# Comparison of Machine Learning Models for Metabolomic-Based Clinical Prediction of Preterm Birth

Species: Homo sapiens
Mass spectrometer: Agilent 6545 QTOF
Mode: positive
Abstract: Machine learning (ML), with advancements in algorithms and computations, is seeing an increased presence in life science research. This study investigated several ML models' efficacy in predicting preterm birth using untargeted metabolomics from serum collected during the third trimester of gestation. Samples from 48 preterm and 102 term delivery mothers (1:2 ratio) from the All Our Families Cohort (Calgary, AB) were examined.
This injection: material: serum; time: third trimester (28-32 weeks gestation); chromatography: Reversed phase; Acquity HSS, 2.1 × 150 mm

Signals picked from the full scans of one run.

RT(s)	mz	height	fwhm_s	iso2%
269	204.099	6.1e2	5	-
270	874.503	3.4e3	16	-
270	126.091	1.1e3	4	-
270	155.107	7.8e2	5	-
270	407.224	1.7e3	4	-
270	240.180	1.1e3	3	-
270	254.174	6.1e2	5	-
270	379.171	5.0e2	2	-
270	848.487	1.6e3	23	-
270	341.216	1.4e3	3	-
270	286.200	9.7e2	3	-
271	179.067	1.8e3	5	-
271	875.505	1.5e3	15	-
271	185.128	9.3e2	3	-
271	120.080	3.0e3	3	-
271	344.194	1.5e3	4	-
271	483.284	6.8e2	5	-
271	301.152	6.7e2	3	-
271	242.091	6.1e2	5	-
271	175.074	1.9e3	4	-
271	153.091	7.9e2	18	-
271	731.408	6.8e2	13	-
271	927.528	6.1e2	13	-
272	258.242	9.8e2	3	-
272	553.308	9.1e2	13	-
272	531.325	7.1e2	12	-
272	156.081	2.9e3	4	-
272	609.344	6.4e2	23	-
272	694.379	5.9e2	10	-
272	511.288	1.1e3	19	-
272	227.089	9.0e2	11	-
272	191.029	8.3e2	3	-
272	541.815	7.9e2	11	-
272	774.449	5.9e2	14	-
272	505.271	5.8e2	10	-
272	186.112	5.1e2	3	-
273	192.099	2.6e3	3	-
273	552.806	1.3e3	12	-
273	101.060	7.7e2	7	-
273	560.805	6.7e2	10	-
